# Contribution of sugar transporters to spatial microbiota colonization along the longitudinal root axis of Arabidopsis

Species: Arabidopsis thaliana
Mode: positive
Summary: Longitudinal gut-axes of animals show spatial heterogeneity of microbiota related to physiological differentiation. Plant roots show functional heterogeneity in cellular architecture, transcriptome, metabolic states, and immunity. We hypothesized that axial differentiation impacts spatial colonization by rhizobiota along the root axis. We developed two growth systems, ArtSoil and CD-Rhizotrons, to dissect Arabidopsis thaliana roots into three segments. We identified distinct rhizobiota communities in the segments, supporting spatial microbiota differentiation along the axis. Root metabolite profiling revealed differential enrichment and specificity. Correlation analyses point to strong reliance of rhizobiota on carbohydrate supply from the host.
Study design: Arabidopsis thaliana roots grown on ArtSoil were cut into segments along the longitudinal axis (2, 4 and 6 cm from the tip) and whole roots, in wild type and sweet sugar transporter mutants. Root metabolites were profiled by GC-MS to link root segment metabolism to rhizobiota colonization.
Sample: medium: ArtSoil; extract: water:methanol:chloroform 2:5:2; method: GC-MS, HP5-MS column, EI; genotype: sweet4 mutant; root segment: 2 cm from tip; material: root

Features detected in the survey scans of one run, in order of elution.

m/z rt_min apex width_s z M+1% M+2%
230.1 14.59 3.5e3 2 - - -
135.0 14.59 3.2e3 3 - - -
160.0 14.59 2.8e3 1 - - -
71.0 14.59 2.8e3 3 - - -
156.0 14.59 2.7e3 2 - - -
104.0 14.59 2.6e3 3 - - -
216.1 14.59 2.5e3 2 - - -
118.0 14.59 2.5e3 3 - - -
303.1 14.59 2.4e3 2 - - -
144.0 14.59 2.2e3 2 - - -
198.0 14.59 2.1e3 2 - - -
241.0 14.59 1.8e3 2 - - -
289.1 14.59 1.8e3 2 - - -
161.0 14.59 1.5e3 2 - - -
227.0 14.59 1.4e3 2 - - -
170.0 14.59 1.3e3 2 - - -
273.0 14.59 1.1e3 2 - - -
101.0 14.60 9.9e3 2 - - -
242.1 14.60 6.3e3 1 - - -
158.0 14.60 5.8e3 2 - - -
186.1 14.60 4.8e3 2 - - -
288.1 14.60 4.6e3 2 - - -
70.0 14.60 4.5e3 2 - - -
84.0 14.60 4.4e3 2 - - -
315.1 14.60 4.0e3 2 - - -
335.1 14.60 4.0e3 2 - - -
302.1 14.60 3.6e3 2 - - -
257.1 14.60 3.5e3 2 - - -
155.0 14.60 3.1e3 2 - - -
199.0 14.60 2.7e3 2 - - -
214.0 14.60 2.4e3 2 - - -
285.0 14.60 2.0e3 2 - - -
228.0 14.60 1.9e3 2 - - -
213.0 14.60 1.7e3 2 - - -
341.0 14.60 1.7e3 2 - - -
176.0 14.60 1.6e3 2 - - -
232.0 14.60 1.5e3 2 - - -
269.0 14.60 1.5e3 2 - - -
272.0 14.60 1.3e3 2 - - -
286.0 14.60 1.3e3 2 - - -
304.1 14.60 1.1e3 2 - - -
175.0 14.60 4.0e3 2 - - -
329.1 14.60 3.7e3 2 - - -
314.1 14.60 2.9e3 2 - - -
114.0 14.60 2.6e3 2 - - -
113.0 14.60 2.3e3 3 - - -
185.0 14.60 1.7e3 2 - - -
197.0 14.60 1.7e3 2 - - -
88.0 14.60 1.3e3 3 - - -
364.1 14.61 2.5e3 2 - - -
264.0 14.63 1.6e3 3 - - -
520.3 14.64 7.7e3 2 1 34 10
430.2 14.64 4.5e3 2 - - -
505.2 14.64 1.7e3 2 1 30 -
429.2 14.64 7.6e3 2 - - -
403.2 14.64 4.7e3 2 - - -
404.2 14.64 2.3e3 2 - - -
503.3 14.64 4.5e3 2 1 53 -
405.1 14.64 1.2e3 2 - - -
160.0 14.65 1.4e3 2 - - -
299.1 14.66 1.2e3 2 - - -
236.0 14.67 2.2e3 2 1 18 -
229.1 14.68 2.7e3 2 - - -
230.0 14.68 1.8e3 2 - - -
241.1 14.72 1.9e3 3 - - -
188.0 14.72 3.2e3 2 - - -
432.1 14.74 1.5e3 3 - - -
265.0 14.74 2.2e3 2 - - -
433.2 14.74 1.3e3 2 - - -
318.2 14.74 5.6e3 2 - - -
173.0 14.74 3.3e3 2 - - -
270.1 14.74 2.0e3 2 - - -
169.0 14.74 2.0e3 2 - - -
144.0 14.74 1.4e3 2 - - -
303.1 14.74 1.1e3 2 - - -
364.2 14.75 1.0e4 2 - - -
230.1 14.75 9.2e3 2 - - -
262.1 14.75 8.1e3 2 1 27 15
216.1 14.75 7.7e3 2 - - -
221.1 14.75 7.3e3 2 - - -
190.0 14.75 7.2e3 2 - - -
306.1 14.75 6.8e3 2 - - -
163.0 14.75 6.6e3 2 1 13 -
143.0 14.75 5.9e3 2 - - -
234.1 14.75 5.1e3 2 - - -
244.1 14.75 4.8e3 2 - - -
203.1 14.75 4.6e3 2 - - -
177.0 14.75 4.3e3 2 - - -
300.1 14.75 4.3e3 2 1 27 -
246.1 14.75 4.2e3 2 - - -
269.1 14.75 4.1e3 2 - - -
83.0 14.75 3.8e3 2 - - -
374.2 14.75 3.6e3 2 1 33 -
145.0 14.75 3.6e3 2 - - -
128.0 14.75 3.5e3 2 - - -
202.0 14.75 3.4e3 2 - - -
186.0 14.75 3.3e3 2 - - -
142.0 14.75 3.3e3 2 - - -
344.1 14.75 3.1e3 2 - - -
245.1 14.75 2.8e3 2 - - -
302.1 14.75 2.7e3 2 - - -
276.1 14.75 2.2e3 2 - - -
222.0 14.75 2.0e3 2 - - -
82.0 14.75 1.8e3 2 - - -
151.0 14.75 1.6e3 3 - - -
152.0 14.75 1.5e3 2 - - -
170.0 14.75 1.4e3 2 - - -
334.1 14.75 1.3e3 2 - - -
259.1 14.75 1.3e3 2 - - -
198.0 14.75 1.2e3 2 - - -
277.1 14.75 1.1e4 2 - - -
274.1 14.75 8.0e3 2 - - -
233.1 14.75 7.1e3 2 - - -
101.0 14.75 6.5e3 2 - - -
232.1 14.75 5.6e3 2 - - -
365.1 14.75 5.3e3 2 1 39 13
172.0 14.75 4.5e3 2 - - -
115.0 14.75 4.4e3 2 - - -
102.0 14.75 4.3e3 2 - - -
332.1 14.75 4.2e3 2 - - -
175.0 14.75 3.9e3 2 - - -
210.1 14.75 3.7e3 2 1 18 14
343.1 14.75 3.6e3 2 - - -
243.1 14.75 3.6e3 2 - - -
215.1 14.75 3.5e3 2 - - -
116.0 14.75 3.3e3 2 - - -
114.0 14.75 3.2e3 2 - - -
376.1 14.75 3.1e3 2 1 39 20
275.1 14.75 2.8e3 2 - - -
247.1 14.75 2.8e3 2 - - -
333.1 14.75 2.4e3 2 - - -
279.1 14.75 2.3e3 2 1 30 -
113.0 14.75 2.0e3 3 - - -
268.0 14.75 2.0e3 2 - - -
466.2 14.75 1.9e3 2 1 48 -
464.2 14.75 1.8e3 2 - - -
256.0 14.75 1.7e3 2 - - -
187.0 14.75 1.7e3 3 - - -
358.1 14.75 1.7e3 2 - - -
228.0 14.75 1.7e3 2 - - -
345.1 14.75 1.6e3 2 - - -
88.0 14.75 1.6e3 3 - - -
214.0 14.75 1.5e3 2 - - -
390.1 14.75 1.3e3 2 - - -
304.1 14.75 1.3e3 2 - - -
330.0 14.75 1.2e3 2 - - -
141.0 14.75 1.2e3 3 - - -
278.1 14.75 4.3e3 2 - - -
242.0 14.75 2.3e3 2 - - -
66.9 14.75 2.0e3 14 - - -
422.2 14.75 1.5e3 2 1 45 -
235.0 14.75 1.5e3 2 - - -
260.1 14.75 1.5e3 2 - - -
240.0 14.75 1.2e3 2 - - -
257.0 14.75 1.1e3 2 - - -
165.0 14.76 1.2e3 2 - - -
174.1 14.80 6.9e3 2 - - -
156.1 14.80 4.8e3 2 - - -
317.2 14.80 4.1e3 2 - - -
313.2 14.80 1.4e3 2 - - -
200.0 14.80 1.2e3 2 - - -
318.2 14.80 1.6e3 1 - - -
188.1 14.81 4.4e3 2 - - -
518.2 14.81 2.6e3 1 - - -
428.1 14.81 1.8e3 2 1 37 24
140.0 14.81 1.5e3 2 - - -
403.1 14.81 1.2e3 2 - - -
519.2 14.81 1.6e3 2 1 38 -
154.0 14.82 2.2e3 2 - - -
242.0 14.86 1.2e3 3 - - -
243.0 14.87 1.5e3 3 - - -
299.2 14.87 4.5e3 2 1 29 12
145.0 14.88 1.8e3 2 - - -
155.0 14.89 1.2e3 2 - - -
210.1 14.89 2.4e3 2 - - -
228.0 14.90 1.3e3 2 - - -
230.1 14.90 1.5e3 2 - - -
163.0 14.90 1.4e3 2 - - -
129.0 14.90 6.9e3 3 - - -
157.0 14.90 6.3e3 2 1 17 14
204.1 14.90 4.9e3 2 - - -
233.1 14.90 2.5e3 2 - - -
305.1 14.90 2.3e3 2 - - -
291.1 14.90 2.2e3 2 1 30 -
277.1 14.90 2.0e3 2 - - -
177.0 14.90 1.5e3 3 - - -
231.0 14.90 1.2e3 2 - - -
189.0 14.91 4.6e3 2 - - -
229.1 14.91 4.6e3 2 - - -
201.0 14.91 2.7e3 3 - - -
235.0 14.91 1.7e3 2 1 21 -
307.1 14.91 1.8e3 3 - - -
190.0 14.91 1.4e3 3 - - -
203.0 14.91 1.4e3 3 - - -
202.1 14.93 3.2e3 2 - - -
328.1 14.93 1.5e3 2 - - -
179.0 14.94 1.5e3 2 - - -
280.1 14.95 1.6e3 2 - - -
333.1 14.95 1.2e3 2 1 37 -
245.1 14.96 2.4e3 2 - - -
